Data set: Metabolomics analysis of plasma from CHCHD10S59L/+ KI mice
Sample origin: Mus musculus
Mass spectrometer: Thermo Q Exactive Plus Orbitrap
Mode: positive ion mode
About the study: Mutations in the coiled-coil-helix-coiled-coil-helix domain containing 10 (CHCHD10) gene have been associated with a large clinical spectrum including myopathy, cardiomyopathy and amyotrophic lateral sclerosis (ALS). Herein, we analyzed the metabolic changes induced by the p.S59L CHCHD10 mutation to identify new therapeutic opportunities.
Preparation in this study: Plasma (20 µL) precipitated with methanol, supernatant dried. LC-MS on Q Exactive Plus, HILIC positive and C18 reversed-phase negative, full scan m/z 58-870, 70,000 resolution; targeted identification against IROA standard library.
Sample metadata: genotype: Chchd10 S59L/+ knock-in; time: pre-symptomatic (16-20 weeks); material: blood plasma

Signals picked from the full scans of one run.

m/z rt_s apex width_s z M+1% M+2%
83.061 21 1.7e6 64 - - -
124.087 40 5.6e5 19 - - -
139.123 43 8.1e5 17 - - -
124.087 56 4.9e5 16 - - -
257.081 61 5.1e5 3 1 19 -
255.066 61 2.2e6 3 1 17 1
285.076 62 9.6e5 3 1 18 -
243.102 63 5.4e5 3 1 17 -
133.053 63 6.8e5 2 - - -
335.023 63 5.4e5 3 1 18 -
136.040 64 5.1e5 3 - - -
347.316 66 6.4e5 3 1 18 -
364.343 66 8.6e5 3 1 23 -
444.300 66 6.0e5 3 - - -
769.584 66 1.5e6 4 - - -
693.548 66 1.5e6 3 1 36 29
740.549 66 1.4e6 3 1 54 -
722.611 66 7.3e5 3 - - -
656.584 66 5.6e5 3 1 39 -
688.577 66 5.3e5 3 - - -
663.573 67 2.5e6 3 1 47 17
336.312 67 1.9e6 3 1 17 -
319.285 67 1.7e6 4 1 23 -
416.269 67 1.0e6 3 1 21 -
679.568 67 1.0e6 3 1 41 -
636.558 67 5.6e5 3 1 63 -
685.559 67 5.6e5 3 - - -
628.553 67 4.8e5 3 1 41 -
279.196 67 1.4e6 3 1 18 -
312.226 67 7.9e5 3 - - -
680.483 67 5.4e5 3 - - -
634.542 67 5.0e5 3 - - -
736.590 67 3.4e6 3 1 48 -
768.580 67 3.3e6 4 - - -
317.212 67 3.0e6 4 - - -
663.456 67 2.9e6 3 1 47 -
869.377 67 2.1e6 3 - - -
161.133 67 2.1e6 8 - - -
677.553 67 1.5e6 3 1 51 -
770.594 67 1.2e6 5 - - -
687.574 67 1.0e6 3 - - -
712.592 67 9.0e5 3 1 46 -
778.599 67 8.1e5 4 - - -
397.384 67 7.7e5 4 - - -
703.568 67 7.7e5 4 1 60 -
203.180 67 6.9e5 7 - - -
750.568 67 6.4e5 3 - - -
257.227 67 6.3e5 5 - - -
760.589 67 5.8e5 3 1 55 -
754.601 67 3.2e6 4 1 53 -
719.563 67 2.4e6 3 1 43 -
615.370 67 2.0e6 3 1 42 -
738.605 67 2.0e6 3 1 55 22
752.585 67 1.8e6 3 1 58 -
632.397 67 1.4e6 3 1 44 -
638.339 67 1.3e6 3 1 36 -
243.211 67 1.0e6 5 1 25 -
219.175 67 9.9e5 7 - - -
784.575 67 8.8e5 3 - - -
701.553 67 8.8e5 4 1 49 -
714.606 67 8.1e5 3 1 47 -
261.186 67 7.7e5 4 1 28 -
786.590 67 7.1e5 4 1 35 -
717.548 67 6.8e5 4 1 67 -
801.553 67 5.8e5 3 1 51 -
219.211 67 4.9e5 4 - - -
335.223 68 2.8e6 8 - - -
347.186 68 1.1e6 4 1 26 -
733.543 68 9.1e5 3 1 40 -
205.123 68 8.5e5 7 - - -
766.564 68 6.5e5 4 1 42 -
315.196 68 2.3e6 4 1 21 -
621.312 68 1.8e6 3 1 37 -
313.181 68 4.8e5 6 - - -
682.366 68 1.6e6 2 1 34 -
331.191 68 1.4e6 4 1 23 -
771.598 68 5.2e5 5 - - -
297.186 68 5.1e5 5 - - -
779.602 68 4.9e5 3 - - -
527.338 69 3.5e6 3 1 39 -
368.340 69 3.2e6 5 - - -
349.202 69 2.1e6 5 1 22 -
334.210 69 1.2e6 4 - - -
352.221 69 1.2e6 3 - - -
488.326 69 9.5e5 3 1 26 -
336.226 69 6.6e5 4 - - -
756.608 69 5.8e5 3 - - -
648.391 69 5.4e5 3 - - -
721.575 69 5.4e5 3 - - -
363.181 69 5.2e5 3 - - -
598.485 69 5.1e5 3 - - -
380.338 69 3.1e6 3 1 21 -
472.335 69 1.8e6 3 1 37 30
419.317 69 1.4e6 3 1 26 -
408.370 69 1.3e6 3 1 20 -
365.197 69 1.1e6 4 1 23 -
165.091 69 1.1e6 8 - - -
371.102 69 5.2e5 3 - - -
177.091 69 4.9e5 6 - - -
439.321 69 4.8e5 3 - - -
149.024 69 1.7e6 6 - - -
391.285 69 1.1e6 4 - - -
544.364 69 1.1e6 3 1 34 -
461.400 69 5.9e5 2 - - -
460.295 69 3.5e6 3 1 24 -
431.180 69 1.8e6 3 1 30 -
530.314 69 8.8e5 2 - - -
435.396 69 7.4e5 4 1 36 -
363.311 70 1.8e6 3 1 27 -
484.307 70 1.4e6 3 - - -
463.379 70 1.0e6 3 - - -
513.286 70 8.1e5 3 - - -
383.234 70 3.5e6 3 - - -
425.306 70 1.6e6 3 1 33 -
385.348 70 1.2e6 8 - - -
320.195 70 8.7e5 3 - - -
379.249 70 7.6e5 5 - - -
367.213 70 1.1e6 5 1 33 -
299.259 70 5.4e5 3 - - -
452.395 70 1.9e6 3 1 32 -
523.247 70 7.3e5 3 - - -
326.233 70 7.3e5 3 - - -
281.248 70 6.0e5 3 - - -
104.063 71 1.2e6 2 - - -
223.170 71 1.1e6 3 - - -
103.055 71 1.1e6 4 - - -
399.327 71 9.6e5 4 1 39 -
129.091 71 6.9e5 3 - - -
301.181 71 5.8e5 3 - - -
270.171 71 2.3e6 2 - - -
127.076 71 2.3e6 3 - - -
445.369 71 2.3e6 5 1 27 -
516.333 71 2.2e6 2 1 30 -
169.086 71 1.7e6 3 - - -
252.160 71 1.6e6 2 - - -
333.170 71 1.3e6 3 - - -
507.273 71 1.3e6 3 1 30 -
384.238 71 1.2e6 3 - - -
235.133 71 1.2e6 2 - - -
343.227 71 1.1e6 3 - - -
289.217 71 1.0e6 3 - - -
305.248 71 9.6e5 3 - - -
163.076 71 9.6e5 3 - - -
187.097 71 9.5e5 3 - - -
543.345 71 8.9e5 3 - - -
321.243 71 8.7e5 4 - - -
478.463 71 7.9e5 2 - - -
187.112 71 7.8e5 4 - - -
249.113 71 7.1e5 3 - - -
207.123 71 7.1e5 2 - - -
167.107 71 6.8e5 3 - - -
201.164 71 6.5e5 6 - - -
485.572 71 6.2e5 3 - - -
317.176 71 6.0e5 5 - - -
143.086 71 6.0e5 6 - - -
281.191 71 5.9e5 3 - - -
85.029 71 5.8e5 4 - - -
219.138 71 5.7e5 3 - - -
187.149 71 5.3e5 7 - - -
69.034 71 5.2e5 2 - - -
273.186 71 5.2e5 2 - - -
201.128 71 4.9e5 3 - - -
483.275 71 2.8e6 4 1 35 -
368.390 71 1.8e6 2 - - -
280.236 71 1.6e6 3 - - -
422.400 71 1.6e6 2 1 44 -
297.059 71 1.5e6 2 - - -
366.374 71 1.4e6 3 - - -
217.123 71 1.4e6 2 - - -
499.270 71 1.3e6 3 1 46 -
256.155 71 1.2e6 2 - - -
638.517 71 9.2e5 2 1 57 -
148.025 71 9.1e5 3 - - -
407.338 71 9.1e5 2 - - -
285.222 71 8.7e5 2 - - -
325.217 71 8.5e5 3 - - -
259.206 71 8.4e5 2 - - -
157.123 71 7.9e5 2 - - -
238.144 71 7.7e5 3 - - -
431.381 71 6.8e5 4 - - -
199.112 71 6.5e5 1 - - -
203.107 71 5.7e5 4 - - -
217.159 71 5.2e5 6 - - -
395.223 71 5.0e5 2 - - -
179.107 71 4.9e5 3 - - -
413.244 71 3.3e6 3 1 29 -
301.217 71 2.6e6 4 1 29 -
131.086 71 2.4e6 7 - - -
125.096 71 1.9e6 2 - - -
354.374 71 1.8e6 2 1 25 -
235.170 71 1.1e6 4 - - -
251.201 71 1.1e6 3 - - -
247.133 71 9.4e5 4 - - -
519.316 71 7.4e5 3 - - -
139.076 71 7.2e5 5 - - -
450.431 71 6.5e5 2 - - -
128.062 71 6.2e5 7 - - -
233.227 71 5.7e5 6 - - -
340.358 72 2.6e6 2 - - -
88.022 72 1.7e6 2 - - -
254.212 72 1.6e6 3 - - -
359.223 72 1.2e6 3 - - -
207.138 72 1.0e6 5 - - -
354.264 72 7.4e5 2 - - -
171.117 72 7.0e5 4 - - -
237.185 72 6.6e5 3 - - -
349.274 72 5.6e5 2 - - -
269.212 72 5.6e5 2 - - -
420.385 72 5.2e5 2 - - -
298.311 72 1.8e6 2 - - -
256.228 72 1.5e6 2 - - -
454.390 72 1.1e6 3 - - -
221.118 72 8.4e5 5 - - -
318.215 72 7.4e5 2 - - -
206.154 72 7.0e5 4 - - -
415.358 72 6.8e5 2 - - -
263.201 72 5.6e5 3 - - -
259.170 72 5.5e5 4 - - -
389.197 72 5.3e5 5 - - -
373.202 72 5.1e5 5 - - -
161.096 72 5.1e5 3 - - -
330.264 72 3.0e6 4 1 28 -
181.159 72 3.0e6 3 - - -
421.318 72 2.3e6 4 1 30 -
406.369 72 1.8e6 4 - - -
224.165 72 1.6e6 2 - - -
227.165 72 1.5e6 3 - - -
250.144 72 1.4e6 3 - - -
299.201 72 9.5e5 4 - - -
59.037 72 8.9e5 1 - - -
272.223 72 8.5e5 2 - - -
400.234 72 6.7e5 2 - - -
355.202 72 6.6e5 3 - - -
396.348 72 6.0e5 2 - - -
123.117 73 2.5e6 1 - - -
518.312 73 2.0e6 4 - - -
249.170 73 1.4e6 3 - - -
321.316 73 1.3e6 3 - - -
245.175 73 1.3e6 3 - - -
242.175 73 1.0e6 2 - - -
375.200 73 1.0e6 2 - - -
151.076 73 8.4e5 4 - - -
516.296 73 8.2e5 2 - - -
249.185 73 7.9e5 3 - - -
409.388 73 5.6e5 1 - - -
424.379 73 2.7e6 4 1 40 -
214.180 73 2.3e6 3 - - -
520.510 73 1.2e6 1 - - -
496.422 73 1.1e6 2 - - -
368.353 73 1.1e6 3 - - -
341.212 73 9.6e5 4 - - -
180.175 73 8.0e5 2 - - -
279.196 73 5.7e5 2 - - -
83.086 73 2.7e6 2 - - -
97.065 73 2.0e6 5 - - -
432.193 73 1.7e6 3 - - -
369.183 73 1.2e6 3 - - -
368.317 73 1.2e6 4 - - -
296.295 73 1.0e6 2 - - -
281.907 73 7.1e5 1 - - -
79.055 73 3.1e6 1 - - -
240.232 73 2.5e6 3 - - -
468.390 73 2.5e6 2 - - -
354.338 73 2.4e6 3 - - -
368.244 73 1.3e6 3 - - -
86.061 73 1.3e6 2 - - -
325.202 73 1.2e6 3 - - -
409.332 73 1.0e6 5 - - -
715.585 73 1.0e6 1 - - -
380.353 73 9.9e5 2 - - -
110.097 73 9.7e5 2 - - -
326.342 73 8.9e5 3 - - -
356.317 73 8.2e5 1 - - -
281.175 73 8.0e5 5 - - -
282.898 73 6.8e5 1 - - -
205.196 73 6.5e5 5 - - -
184.170 74 3.5e6 3 - - -
158.118 74 3.4e6 3 - - -
198.149 74 3.4e6 3 - - -
128.107 74 2.6e6 4 - - -
255.159 74 2.4e6 2 - - -
353.270 74 2.4e6 3 - - -
192.139 74 2.3e6 2 - - -
72.045 74 2.1e6 2 - - -
352.248 74 2.1e6 4 - - -
370.333 74 1.6e6 4 - - -
160.133 74 1.6e6 4 - - -
398.242 74 1.5e6 2 - - -
194.118 74 1.4e6 3 - - -
181.123 74 1.4e6 4 - - -
71.086 74 1.3e6 3 - - -
408.239 74 1.3e6 4 - - -
80.050 74 1.2e6 4 - - -
452.374 74 1.2e6 3 - - -
177.164 74 1.2e6 7 - - -
129.070 74 1.1e6 9 - - -
740.824 74 1.1e6 2 - - -
325.322 74 1.0e6 3 - - -
180.139 74 7.5e5 3 - - -
231.159 74 7.3e5 4 - - -
70.695 74 5.2e5 2 - - -
165.128 74 3.3e6 4 - - -
69.071 74 3.3e6 5 - - -
127.112 74 3.0e6 2 - - -
193.123 74 2.9e6 3 - - -
367.249 74 2.3e6 3 - - -
270.280 74 1.8e6 3 - - -
100.076 74 1.8e6 4 - - -
309.207 74 1.7e6 5 - - -
143.107 74 1.6e6 3 - - -
59.037 74 1.6e6 2 - - -
225.149 74 1.2e6 3 - - -
69.070 74 1.1e6 6 - - -
375.218 74 1.0e6 4 - - -
211.144 74 9.0e5 3 - - -
392.244 74 7.4e5 5 - - -
382.332 74 7.3e5 2 - - -
106.074 74 6.2e5 5 - - -
174.076 74 5.9e5 9 - - -
92.058 74 5.2e5 6 - - -
432.239 74 3.0e6 3 1 37 -
716.452 74 2.5e6 2 - - -
211.157 74 1.9e6 2 - - -
85.065 74 1.4e6 5 - - -
159.117 74 1.4e6 15 - - -
111.117 74 1.1e6 4 - - -
535.520 74 1.1e6 2 - - -
227.128 74 9.3e5 5 - - -
79.055 74 2.8e6 2 - - -
370.296 74 2.5e6 2 - - -
124.112 74 2.3e6 3 - - -
115.055 74 2.0e6 4 - - -
72.045 74 1.8e6 2 - - -
175.016 74 1.3e6 2 - - -
373.202 74 1.3e6 5 - - -
71.050 74 1.3e6 3 - - -
179.180 74 1.3e6 4 - - -
221.154 74 1.1e6 11 - - -
195.175 74 1.1e6 3 - - -
99.081 74 9.5e5 4 - - -
133.065 74 9.0e5 3 - - -
83.050 74 8.6e5 6 - - -
281.139 74 7.5e5 3 - - -
468.370 74 5.7e5 3 - - -
136.120 74 5.5e5 5 - - -
326.306 75 2.8e6 3 - - -
237.149 75 2.7e6 4 - - -
310.275 75 2.4e6 3 - - -
375.322 75 2.3e6 3 - - -
246.230 75 2.2e6 3 - - -
141.091 75 1.7e6 5 - - -
331.131 75 1.6e6 2 - - -
165.164 75 1.4e6 7 - - -
350.306 75 1.4e6 2 - - -
308.296 75 1.3e6 4 - - -
307.191 75 1.2e6 8 - - -
464.432 75 9.5e5 1 - - -
422.364 75 8.1e5 4 - - -
207.175 75 7.4e5 5 - - -
99.045 75 5.6e5 3 - - -
366.301 75 1.6e6 2 - - -
428.338 75 9.8e5 2 - - -
65.039 75 6.3e5 4 - - -
397.296 75 2.9e6 3 - - -
682.446 75 2.5e6 2 1 58 -
668.466 75 1.5e6 2 - - -
404.221 75 1.5e6 3 - - -
177.128 75 1.4e6 9 - - -
151.148 75 1.4e6 4 - - -
540.448 75 1.3e6 2 - - -
224.201 75 1.3e6 6 - - -
322.274 75 1.2e6 3 - - -
357.207 75 1.2e6 7 - - -
72.285 75 1.2e6 1 - - -
431.317 75 1.0e6 3 - - -
225.197 75 7.5e5 2 - - -
350.327 75 3.1e6 3 1 25 -
319.285 75 2.7e6 3 1 25 -
253.253 75 2.0e6 2 - - -
141.128 75 1.9e6 5 - - -
459.278 75 1.8e6 2 - - -
210.186 75 1.8e6 4 - - -
137.133 75 1.6e6 5 - - -
609.522 75 1.6e6 3 - - -
342.265 75 1.3e6 3 - - -
607.505 75 1.3e6 3 - - -
167.143 75 1.2e6 5 - - -
121.065 75 1.1e6 5 - - -
269.129 75 1.0e6 3 - - -
328.285 75 1.0e6 3 - - -
369.265 75 1.0e6 3 - - -
300.254 75 9.9e5 3 - - -
424.234 75 8.5e5 2 - - -
334.213 75 5.3e5 2 - - -
235.090 76 3.4e6 3 - - -
336.312 76 2.1e6 2 - - -
351.254 76 1.5e6 4 - - -
249.106 76 1.4e6 3 - - -
235.133 76 9.1e5 7 - - -
219.211 76 9.0e5 3 - - -
